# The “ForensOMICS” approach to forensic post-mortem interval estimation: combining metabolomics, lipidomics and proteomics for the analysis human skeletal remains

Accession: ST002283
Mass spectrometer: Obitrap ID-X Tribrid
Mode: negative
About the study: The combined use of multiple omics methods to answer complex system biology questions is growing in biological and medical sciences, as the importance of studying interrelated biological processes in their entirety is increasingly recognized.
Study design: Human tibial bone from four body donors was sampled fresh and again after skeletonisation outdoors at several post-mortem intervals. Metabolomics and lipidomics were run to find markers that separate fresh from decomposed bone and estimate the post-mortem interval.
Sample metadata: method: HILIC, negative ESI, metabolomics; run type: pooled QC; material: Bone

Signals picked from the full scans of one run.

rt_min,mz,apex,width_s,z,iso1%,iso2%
6.80,949.693,1.5e5,11,1,73,27
6.80,698.583,1.4e5,6,1,49,35
6.80,968.744,1.0e5,13,-,-,-
6.80,705.553,8.5e4,5,-,-,-
6.80,726.384,8.5e4,33,1,54,-
6.80,762.582,8.4e4,6,-,-,-
6.80,508.471,5.6e4,6,-,-,-
6.80,697.408,5.2e4,38,-,-,-
6.81,837.641,1.8e5,7,1,65,18
6.81,596.487,8.5e4,6,-,-,-
6.81,847.628,6.2e4,11,-,-,-
6.82,828.573,2.6e5,6,1,55,15
6.82,993.756,2.4e5,13,1,58,21
6.82,600.518,1.2e5,7,1,43,-
6.82,590.490,6.6e4,5,1,36,-
6.82,885.603,5.0e4,8,-,-,-
6.82,667.513,4.9e4,6,-,-,-
6.83,812.547,8.8e4,5,1,58,-
6.83,633.503,5.1e4,6,-,-,-
6.84,616.513,2.4e5,6,1,48,12
6.84,584.487,9.8e4,5,1,59,-
6.84,734.531,7.6e4,5,1,62,61
6.84,607.486,5.3e4,7,-,-,-
6.85,885.552,2.3e5,6,1,45,17
6.85,689.553,1.1e5,5,1,54,-
6.85,509.455,1.0e5,6,1,38,-
6.85,879.536,1.0e5,6,1,78,-
6.85,739.548,9.9e4,6,1,52,47
6.85,801.545,8.2e4,10,-,-,-
6.85,947.522,7.5e4,6,1,50,-
6.86,809.611,1.5e5,6,1,51,-
6.86,953.539,9.8e4,6,1,44,-
6.86,863.561,5.7e4,8,1,61,-
6.86,1021.527,4.9e4,6,-,-,-
6.86,959.678,4.8e4,31,1,89,-
6.87,863.657,9.8e4,8,-,-,-
6.87,850.646,8.7e4,22,-,-,-
6.88,937.607,1.7e5,6,1,37,-
6.88,873.604,1.1e5,8,1,73,22
6.88,563.466,7.5e4,5,1,42,-
6.88,868.747,7.2e4,5,-,-,-
6.88,603.458,6.5e4,7,-,-,-
6.91,619.503,2.2e5,5,1,44,-
6.91,693.530,1.2e5,7,1,43,20
6.91,845.639,1.1e5,8,1,29,-
6.91,867.744,9.0e4,5,-,-,-
6.91,981.830,8.6e4,5,1,75,-
6.91,864.659,7.6e4,7,-,-,-
6.91,918.668,6.2e4,5,1,56,-
6.91,674.501,5.7e4,4,-,-,-
6.91,607.540,5.6e4,5,1,37,-
6.91,1070.965,5.5e4,4,1,70,-
6.92,623.534,9.1e4,5,1,47,-
6.92,899.621,7.4e4,6,-,-,-
6.92,606.322,6.7e4,39,-,-,-
6.92,534.486,5.9e4,5,-,-,-
6.92,720.408,4.8e4,31,1,52,-
6.93,920.627,4.6e4,4,-,-,-
6.94,563.429,7.9e4,6,1,41,-
6.94,986.697,5.9e4,24,-,-,-
6.94,697.574,5.4e4,8,-,-,-
6.95,861.642,2.0e5,7,1,52,-
6.95,639.445,1.4e5,6,1,46,-
6.96,764.540,5.7e4,5,1,52,-
6.97,798.571,5.9e4,5,1,66,-
6.97,706.596,4.9e4,8,-,-,-
6.98,1139.226,1.3e5,5,1,85,81
6.98,1093.235,1.1e5,5,1,104,85
6.98,719.544,1.0e5,7,1,49,-
6.98,985.694,8.3e4,14,-,-,-
6.98,387.095,6.5e4,6,-,-,-
6.98,1064.260,6.1e4,4,1,82,89
7.00,751.550,4.6e4,5,1,47,-
7.01,618.471,2.0e5,5,1,36,-
7.01,897.553,1.2e5,6,1,47,18
7.01,965.540,6.7e4,5,1,42,-
7.02,707.544,1.8e5,6,1,46,14
7.02,810.563,5.6e4,4,-,-,-
7.02,905.661,5.0e4,7,1,67,-
7.02,891.535,4.8e4,5,-,-,-
7.03,781.614,1.1e5,6,1,43,-
7.05,629.474,2.5e5,6,1,44,9
7.05,893.760,1.9e5,5,1,59,26
7.05,697.461,1.9e5,5,1,26,-
7.05,1007.846,1.6e5,5,1,84,35
7.05,691.444,1.3e5,5,1,34,-
7.05,860.623,7.9e4,5,-,-,-
7.05,789.586,7.6e4,8,1,45,-
7.05,965.799,6.6e4,5,1,91,-
7.05,759.431,6.0e4,5,1,46,-
7.05,439.282,5.9e4,34,-,-,-
7.05,687.431,5.6e4,8,-,-,-
7.05,790.556,4.9e4,6,1,52,-
7.06,777.587,7.9e4,9,1,63,-
7.06,633.341,6.8e4,35,-,-,-
7.06,775.594,6.4e4,8,-,-,-
7.06,702.505,5.9e4,7,1,49,-
7.07,772.374,7.2e4,7,-,-,-
7.07,746.537,5.7e4,5,1,42,-
7.07,827.418,5.4e4,7,1,44,-
